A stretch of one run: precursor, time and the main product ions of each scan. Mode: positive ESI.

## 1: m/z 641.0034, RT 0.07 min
602.0201	100
320.8498	20
573.3959	20
302.6813	20
272.9734	18
582.0147	18
352.9251	17
387.9199	15
562.0009	15
603.0657	15

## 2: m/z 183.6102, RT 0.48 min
110.0703	100
93.0442	21
83.0592	12
111.0738	7

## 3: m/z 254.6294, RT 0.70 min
110.0700	100
195.1123	87
167.1169	25
227.1143	18
125.0717	18
196.1177	13
194.1283	9
209.1056	8
98.0585	7
111.0722	7
234.1286	6
95.0595	6
93.0423	6
141.0652	6
121.0390	6
136.0865	5
169.0573	5
138.0653	5
94.0488	4
179.1355	4

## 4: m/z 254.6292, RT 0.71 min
110.0707	100
195.1124	60
111.0742	16
167.1191	15
93.0448	11
227.1138	9
196.1153	9
178.1316	8
209.1021	7
125.0700	7
84.0427	6
181.1057	6
193.1335	6
96.0463	5
143.1162	5
251.1539	5
179.1375	4

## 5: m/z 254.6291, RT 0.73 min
110.0707	100
195.1136	63
167.1184	19
111.0759	19
98.0582	18
125.0704	12
143.1174	9
209.1041	8
164.1189	7
227.1159	7
196.1245	7
84.0430	7
83.0607	6
86.0989	6
166.0610	6
123.0578	5
135.0385	5
182.0458	4
201.1244	4
96.9155	4
109.1002	4
160.0816	4

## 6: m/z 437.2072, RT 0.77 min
203.1021	100
156.0768	65
136.0748	60
110.0702	41
437.2130	24
207.1128	23
204.1065	9
137.0779	5
86.0947	5
157.0783	4
391.2087	4

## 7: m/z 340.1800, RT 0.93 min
110.0708	100
266.1252	64
155.0924	49
288.1090	46
305.1371	43
323.1463	42
249.0980	40
227.1023	16
260.1148	15
221.1046	14
287.1263	13
130.0487	12
244.1273	12
248.1129	11
186.0871	11
147.0761	10
306.1376	9
267.1284	9
289.1118	8
176.0806	8
220.1180	7
120.0799	6

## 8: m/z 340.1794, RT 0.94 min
110.0705	100
266.1251	64
155.0922	53
323.1463	44
288.1097	43
305.1357	43
249.0980	38
130.0487	16
221.1028	16
248.1144	15
260.1134	15
147.0752	14
244.1280	14
287.1245	13
227.1020	12
186.0858	9
306.1289	8
111.0725	7
324.1496	7
253.1652	7
267.1281	6
176.0815	6

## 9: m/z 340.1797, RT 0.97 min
110.0704	100
155.0919	60
266.1241	59
288.1089	48
305.1350	46
249.0977	43
323.1452	37
221.1033	16
130.0489	16
287.1243	16
260.1144	13
248.1135	13
244.1293	12
147.0765	11
227.1028	11
306.1309	11
186.0863	10
176.0812	9
289.1120	9
324.1492	8
111.0741	7
267.1277	7

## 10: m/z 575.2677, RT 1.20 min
244.0928	100
373.1342	56
133.0599	45
215.1389	24
216.0985	18
245.0953	17
356.1078	14
198.0872	12
197.1281	12
129.0651	12
241.0826	11
227.1021	9
243.1348	9
486.2176	9
226.0829	9
328.1137	8
374.1381	7
199.0726	6
225.1214	6
258.1095	6
182.0445	5
428.2100	5

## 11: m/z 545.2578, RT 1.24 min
230.1132	100
213.0865	16
231.1135	11
215.1401	10
244.1268	7
175.0697	7
203.0667	6
86.0961	5
332.1467	4
133.0586	4

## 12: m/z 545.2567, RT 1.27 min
230.1131	100
215.1389	16
213.0861	16
231.1175	8
199.1067	8
203.1018	7
332.1457	6
244.1272	6
144.0662	6
229.1177	5
316.1849	5
157.0569	5
216.1401	5
344.1820	4

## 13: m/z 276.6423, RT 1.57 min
110.0705	100
120.0806	19
167.0798	11
185.0921	11
227.1139	10
128.0700	9
169.1330	9
139.0861	8
186.0915	8
209.1020	6
231.1155	6
93.0432	5
111.0685	5
143.1166	5
84.0443	4

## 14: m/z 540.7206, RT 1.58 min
201.1234	100
130.0485	31
147.0771	28
331.1609	23
185.0552	20
245.0797	20
229.1173	19
202.1254	19
262.1027	16
217.0802	15
189.0836	14
245.1138	13
227.0650	11
199.0701	11
212.1015	10
346.1276	10
181.0603	10
156.1015	10
213.0868	9
234.1092	9
256.0947	7
332.1457	7

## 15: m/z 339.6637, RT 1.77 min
235.0828	100
304.1047	45
190.0595	18
217.0729	18
322.1128	16
236.0853	15
130.0494	13
294.1211	13
193.0728	10
218.0569	10
189.0765	10
110.0698	9
227.1011	7
305.1068	6
295.1213	4
259.0838	4

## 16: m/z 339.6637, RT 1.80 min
235.0823	100
304.1034	49
322.1132	21
190.0608	19
217.0724	19
236.0857	17
189.0770	16
218.0571	15
193.0722	13
294.1196	12
130.0484	9
110.0724	9
165.0801	8
207.0873	6
259.0809	6
233.0999	5
249.0956	5
323.1161	5
266.1258	4
180.0735	4

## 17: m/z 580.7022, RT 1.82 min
201.1226	100
147.0759	33
130.0498	27
185.0556	26
245.0770	25
262.1025	23
228.0980	21
199.0688	19
256.0909	19
343.1230	16
227.0673	15
202.1249	13
229.1181	12
484.2029	11
156.0994	10
227.1131	9
310.1067	9
171.0770	8
571.2343	8
102.0541	7
426.1609	7
183.1129	7

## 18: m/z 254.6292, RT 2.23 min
110.0703	100
227.1146	16
111.0713	16
209.1023	9
86.0967	7
166.0655	7
228.1190	6
93.0439	5
181.1077	4

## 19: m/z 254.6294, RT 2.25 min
110.0706	100
227.1140	21
84.0434	14
111.0725	13
156.0780	10
93.0443	8
181.1085	8
209.1060	8
223.1574	6
196.1140	5
178.1302	5

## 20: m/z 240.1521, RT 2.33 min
110.0698	100
178.1335	18
235.1183	18
166.0594	13
156.0758	13
234.1234	9
93.0426	9
223.1553	8
111.0713	7
86.0982	6
84.0415	6
161.0965	5
190.1370	5
95.0507	4

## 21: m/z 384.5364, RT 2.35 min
110.0706	100
266.1242	94
155.0918	49
259.1338	47
363.1767	46
235.1190	35
249.0983	35
183.1490	33
217.1178	29
207.1233	26
237.1251	22
315.1500	20
286.1771	17
101.0703	16
345.1674	13
229.1542	12
267.1272	11
208.1067	11
211.1429	10
199.1080	10
252.1460	9
300.1435	9

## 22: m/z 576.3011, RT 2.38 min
314.1710	100
217.1188	85
363.1780	39
266.1253	38
235.1190	36
155.0925	18
315.1693	17
110.0706	16
500.2385	14
419.7190	13
573.3133	13
259.1355	12
249.0979	11
218.1211	9
405.7228	9
229.1548	8
428.2127	7
391.1716	7
183.1481	6
364.1825	6
267.1297	6
420.2182	5

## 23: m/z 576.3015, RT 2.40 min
314.1705	100
217.1185	83
363.1769	41
235.1188	37
266.1247	35
315.1687	17
155.0924	17
110.0702	16
259.1351	15
573.3149	14
500.2357	13
419.7199	12
249.0980	11
218.1217	8
405.7224	8
391.1723	7
420.2210	7
364.1804	7
229.1539	6
207.1245	6
576.3011	6
183.1486	6

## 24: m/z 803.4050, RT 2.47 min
314.1704	100
576.2999	70
576.8011	42
217.1175	25
215.1383	19
363.1779	17
315.1711	17
419.7178	16
577.3046	15
266.1250	12
468.2455	12
628.2927	9
573.3140	8
420.2197	7
405.7245	6
235.1177	5
577.8050	5
229.1188	5
500.2342	4
477.1959	4

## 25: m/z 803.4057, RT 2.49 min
314.1708	100
576.3006	75
576.8021	51
217.1182	27
215.1392	23
315.1722	21
419.7193	20
266.1238	18
577.3023	17
363.1788	14
628.2985	12
573.3120	11
420.2223	10
468.2471	9
405.7214	6
577.8030	6
201.1241	6
235.1189	6
477.1971	5
500.2368	5
455.2162	4

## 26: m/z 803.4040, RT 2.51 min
314.1703	100
576.3015	80
576.8026	52
217.1169	28
419.7180	23
363.1762	22
577.3018	21
215.1391	17
315.1716	16
628.2922	13
266.1265	13
573.3171	10
477.1961	8
420.2175	8
235.1188	6
468.7445	6
405.7214	5
468.2411	5
229.1176	5
577.8074	5
500.2267	4
629.3010	4

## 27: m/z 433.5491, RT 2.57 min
388.1686	100
285.1013	87
310.1415	81
217.1177	80
221.1025	76
413.1589	65
110.0701	64
332.6527	51
266.1243	43
349.1612	40
363.1761	38
388.6681	37
235.1192	36
278.1425	36
374.1714	34
207.1244	30
324.1394	30
183.1493	30
101.0707	25
356.1703	23
276.1071	22
333.1529	22

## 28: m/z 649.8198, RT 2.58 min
314.1708	100
217.1180	60
388.1705	20
285.1007	18
413.1595	18
315.1736	15
363.1774	13
493.2357	13
235.1181	12
388.6693	11
221.1027	10
349.1611	9
215.1380	9
573.3141	9
649.8184	8
332.6537	8
199.1064	7
310.1430	7
436.6933	6
493.7373	6
302.1526	6
391.1731	6

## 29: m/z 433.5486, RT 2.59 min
388.1679	100
217.1179	98
221.1026	94
285.1016	88
413.1586	79
110.0709	78
310.1423	72
332.6523	57
235.1186	48
278.1420	47
349.1629	47
266.1234	47
363.1777	46
388.6700	39
207.1239	37
374.1684	33
183.1489	33
101.0696	32
324.1392	31
314.1721	29
391.1728	28
199.1069	25

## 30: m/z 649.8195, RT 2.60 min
314.1704	100
217.1174	61
388.1697	26
315.1736	18
413.1599	16
285.1015	16
235.1202	14
493.2373	13
363.1772	12
388.6700	12
302.1471	11
649.8203	10
221.1027	10
573.3115	9
391.1700	8
647.2708	8
349.1612	8
479.2368	7
436.6958	7
183.1496	6
493.7341	6
215.1392	6

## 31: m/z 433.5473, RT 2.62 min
310.1404	100
110.0705	87
221.1032	86
388.1681	85
413.1585	78
285.1004	78
217.1173	65
363.1760	54
332.6538	44
388.6680	40
349.1600	39
278.1418	34
266.1238	31
193.1060	31
374.1715	28
264.1289	28
324.1386	28
235.1176	27
391.1718	27
207.1221	26
183.1495	26
181.0954	25

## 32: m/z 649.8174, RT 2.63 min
314.1696	100
217.1170	67
459.2424	32
285.1016	18
388.1691	17
199.1063	17
315.1724	15
413.1595	14
181.0946	13
171.1119	12
235.1168	12
261.1424	12
493.2336	11
363.1742	10
349.1626	10
649.8196	10
294.1827	9
215.1408	9
138.0529	9
647.2680	8
129.1012	8
302.1511	8

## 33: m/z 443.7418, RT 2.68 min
235.1186	100
217.1181	67
363.1758	40
314.1712	24
110.0710	17
236.1223	15
391.1707	14
294.1195	13
166.0602	13
266.1239	13
364.1820	12
276.1085	11
218.1202	8
207.1238	8
248.1154	8
155.0934	7
183.1508	7
322.1773	7
296.1575	6
130.0483	6
209.0924	6
208.1081	6

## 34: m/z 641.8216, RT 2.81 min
314.1707	100
217.1180	66
269.1068	31
397.1648	23
380.1715	20
363.1785	20
235.1190	18
315.1732	17
266.1253	11
573.3141	9
485.2388	8
641.8192	8
380.6725	8
631.2765	7
324.6549	7
391.1718	7
218.1223	6
428.6985	6
366.1740	5
252.0795	5
166.0608	5
183.1494	5

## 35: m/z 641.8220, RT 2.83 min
314.1712	100
217.1187	69
269.1075	30
397.1649	24
363.1784	22
380.1704	22
235.1198	20
315.1733	16
266.1257	10
631.2776	9
380.6722	8
485.2399	8
573.3115	8
391.1728	7
324.6568	7
641.8199	7
398.1668	6
110.0710	5
218.1220	5
166.0605	5
471.2406	5
252.0811	5

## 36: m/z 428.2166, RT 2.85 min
269.1069	100
110.0705	72
397.1653	68
380.1708	58
217.1179	55
363.1779	50
266.1242	46
235.1190	43
324.6546	31
166.0600	30
302.1449	28
380.6734	27
197.1293	27
155.0918	24
241.1110	23
207.1251	22
183.1498	22
252.0804	22
101.0709	21
276.1093	18
196.0904	16
296.1595	15

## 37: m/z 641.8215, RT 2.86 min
314.1713	100
217.1182	63
269.1060	31
397.1657	27
380.1711	18
363.1779	17
235.1179	17
315.1727	17
218.1215	9
266.1240	9
631.2780	9
641.8228	8
573.3166	8
324.6570	8
485.2401	8
380.6748	7
110.0701	7
471.2414	6
241.1100	6
391.1735	6
215.1409	6
259.0889	6

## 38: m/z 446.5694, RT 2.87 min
266.1233	100
363.1771	86
110.0702	84
235.1187	84
278.1517	58
155.0923	51
183.1469	48
419.7201	45
315.1538	42
259.1367	42
195.1125	34
279.1347	31
249.1009	31
207.1191	29
181.0968	28
101.0715	26
129.1012	26
166.0617	26
420.2193	24
197.1288	23
173.1301	23
171.0792	21

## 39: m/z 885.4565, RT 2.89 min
215.1386	100
385.2436	86
272.1603	24
386.2466	17
216.1419	11
268.1649	5
339.2391	4

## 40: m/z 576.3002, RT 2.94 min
314.1705	100
217.1188	82
266.1249	39
363.1779	36
235.1184	32
428.2140	26
110.0701	18
331.1604	17
315.1704	17
155.0912	16
500.2354	13
259.1347	13
419.7189	12
245.1278	11
573.3125	11
226.1180	10
120.0795	9
195.1130	9
249.0983	8
218.1219	8
576.2960	8
405.7223	7

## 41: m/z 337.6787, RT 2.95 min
244.1293	100
233.1284	65
147.0753	60
143.1172	51
130.0492	42
136.0746	39
227.1024	31
261.1228	13
245.1323	11
234.1311	10
148.0803	5
171.1138	5
84.0442	5
228.1057	4

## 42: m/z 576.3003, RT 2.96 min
314.1702	100
217.1191	90
428.2124	44
266.1246	42
363.1769	41
235.1181	40
331.1603	27
110.0697	19
245.1296	16
315.1593	16
226.1188	16
155.0915	16
500.2365	14
573.3138	13
249.0978	13
259.1340	12
429.2152	11
120.0790	11
419.7192	11
576.2951	10
218.1212	10
175.0908	9

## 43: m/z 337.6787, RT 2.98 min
244.1290	100
147.0761	65
233.1281	64
143.1173	59
130.0492	47
136.0750	44
227.1024	27
261.1230	14
245.1315	13
234.1308	9
171.1128	6
137.0783	5
228.1045	4
148.0786	4

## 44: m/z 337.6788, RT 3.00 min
244.1286	100
147.0758	67
233.1277	66
143.1171	54
130.0492	46
136.0751	41
227.1023	30
245.1317	14
261.1229	14
234.1315	11
171.1123	7
84.0431	6
148.0790	5
115.0857	5
131.0520	4
144.1193	4

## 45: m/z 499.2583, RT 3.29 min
474.2088	100
217.1178	87
363.1757	54
314.1704	51
346.1509	49
446.2145	32
191.0816	25
475.2110	24
110.0703	18
266.1229	18
318.1568	13
155.0918	12
181.0964	11
364.1764	10
347.1526	10
218.1198	8
199.1077	7
296.1615	7
315.1747	7
209.0918	7
302.1600	6
272.1395	5

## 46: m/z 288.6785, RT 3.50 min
110.0703	100
178.1331	58
223.1550	47
116.0696	17
251.1503	16
224.1574	7
111.0736	7
206.1283	7
179.1369	6
93.0432	5
95.0595	5
138.0649	4

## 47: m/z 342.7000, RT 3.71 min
215.1392	100
243.1331	90
86.0964	20
213.0860	19
110.0688	16
244.1354	13
216.1412	11
230.1114	9
183.1474	9
140.1407	8
116.0684	7
197.1264	5
133.0618	5
130.0647	4

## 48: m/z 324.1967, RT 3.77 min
209.1033	100
110.0700	47
181.1086	42
166.0596	39
192.0757	37
116.0697	32
233.1394	20
261.1324	20
136.0859	17
322.1895	15
210.1060	14
138.0647	8
182.1085	6
279.1465	6
178.1331	5
304.1731	5
171.1438	5
111.0715	5
148.0893	4
262.1378	4

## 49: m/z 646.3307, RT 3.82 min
340.1324	100
217.1362	40
425.2214	30
358.1422	24
209.0924	23
199.1077	21
341.1347	19
227.1021	18
104.0521	17
229.1007	16
181.0970	13
453.2157	12
288.1918	11
471.2273	10
201.1055	10
447.2243	9
426.2227	9
245.1316	7
510.2369	7
218.1404	6
646.3298	6
342.1313	6

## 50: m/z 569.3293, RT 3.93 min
230.1130	100
226.1183	49
468.2440	36
169.1331	27
359.1924	27
339.2031	24
213.0874	22
197.1285	16
229.1563	14
262.1384	13
198.1254	11
469.2467	11
243.1342	10
519.7915	10
328.2205	10
231.1176	9
338.1335	9
133.0599	8
129.1020	8
440.2498	8
244.1312	8
183.1487	7

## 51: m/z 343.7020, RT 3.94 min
214.1293	100
169.1082	79
186.1345	46
197.1031	46
112.0856	35
155.0815	28
229.1549	26
217.1326	23
127.0858	19
311.1815	18
157.1077	17
120.0789	13
154.0971	11
215.1326	10
170.1105	9
140.0825	9
156.0775	9
198.1051	7
274.1538	7
310.1973	7
294.1551	6
164.0803	6

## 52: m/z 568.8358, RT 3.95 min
230.1128	100
226.1179	39
468.2441	31
339.2018	21
213.0863	19
231.1165	10
198.1224	8
469.2477	7
129.1009	7
133.0597	6
243.1352	5
227.1206	5
340.2043	4
440.2496	4

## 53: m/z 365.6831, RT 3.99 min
167.0809	100
244.1651	86
217.1332	36
147.1124	35
130.0856	18
129.1013	16
120.0798	15
226.1536	12
245.1674	12
245.1292	10
122.0591	9
168.0830	8
218.1361	5
104.0513	4
84.0799	4
139.0864	4

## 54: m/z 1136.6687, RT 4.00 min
1136.6669	100
907.5587	22
908.5644	12
680.4002	11
581.3272	8
468.2438	7
808.4901	7
909.5071	6
730.3569	5
909.5579	4
879.5681	4
910.5072	4
226.1212	4
809.4929	3
681.4062	3
731.3624	3
230.1147	3
339.2021	2
695.4020	2
780.4995	2
1119.6432	2
617.3242	2

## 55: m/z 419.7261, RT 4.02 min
230.1127	100
155.0811	93
217.1331	68
183.1484	62
337.2225	53
245.1279	41
213.0868	37
252.1338	37
399.2007	29
240.1694	26
127.0857	17
365.2159	16
133.0596	13
120.0795	11
231.1162	10
156.0835	10
218.1361	10
184.1521	9
302.1485	8
338.2252	7
342.1807	7
371.2069	7

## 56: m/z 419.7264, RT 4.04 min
155.0811	100
230.1132	75
217.1338	66
183.1492	59
245.1283	37
337.2234	33
213.0873	30
252.1340	28
240.1702	21
399.2015	18
127.0862	18
120.0802	13
133.0605	11
156.0847	10
218.1366	9
365.2152	9
302.1504	8
138.1265	8
231.1177	8
184.1526	7
338.2275	7
285.1963	6

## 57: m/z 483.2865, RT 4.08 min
215.1391	100
183.1499	27
211.1441	26
308.1955	22
391.2338	12
409.2424	12
216.1423	9
195.1132	9
312.1917	7
294.1830	6
230.1138	6
126.0550	6
155.0806	6
426.2695	5
167.1191	5
313.1495	5
284.1251	5
169.1344	5
244.1648	5
212.1038	4
86.0962	4

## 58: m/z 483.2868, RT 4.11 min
215.1387	100
211.1438	30
183.1490	30
308.1945	18
409.2436	15
391.2339	15
216.1420	11
230.1143	9
294.1809	9
195.1115	8
312.1891	8
212.1436	6
167.1185	5
309.1999	5
184.1530	5
426.2690	5
169.1341	5
313.1523	5
86.0971	5
126.0542	5
410.2470	4
212.1020	4

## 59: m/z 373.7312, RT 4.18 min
251.1498	100
223.1549	98
110.0705	75
136.0746	60
169.1318	44
261.1221	43
120.0795	41
233.1292	36
178.1337	35
197.1276	32
183.1484	20
342.1805	17
211.1438	15
326.1689	11
224.1579	10
185.1641	10
252.1550	9
263.1379	8
91.0560	8
308.1655	8
137.0719	7
314.1882	7

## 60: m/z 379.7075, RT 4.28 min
217.1331	100
245.1281	38
199.1072	31
227.1021	31
120.0798	21
171.1120	20
229.1178	19
268.1646	17
143.1172	17
183.1119	16
218.1367	14
118.0854	13
344.1831	13
169.0976	12
141.1009	10
169.1328	9
197.1288	8
326.1707	7
246.1324	6
316.1652	5
102.0545	5
298.1547	4

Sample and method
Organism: Staphylococcus aureus
Instrument: impact
Medium: CA-MHB
Method: positive polarity, MS2
Strain: LAC
Time: 2.0 h
Study: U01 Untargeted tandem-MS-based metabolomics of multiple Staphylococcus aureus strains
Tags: staphylococcus aureus, Tandem-MS, MS/MS, Untargeted
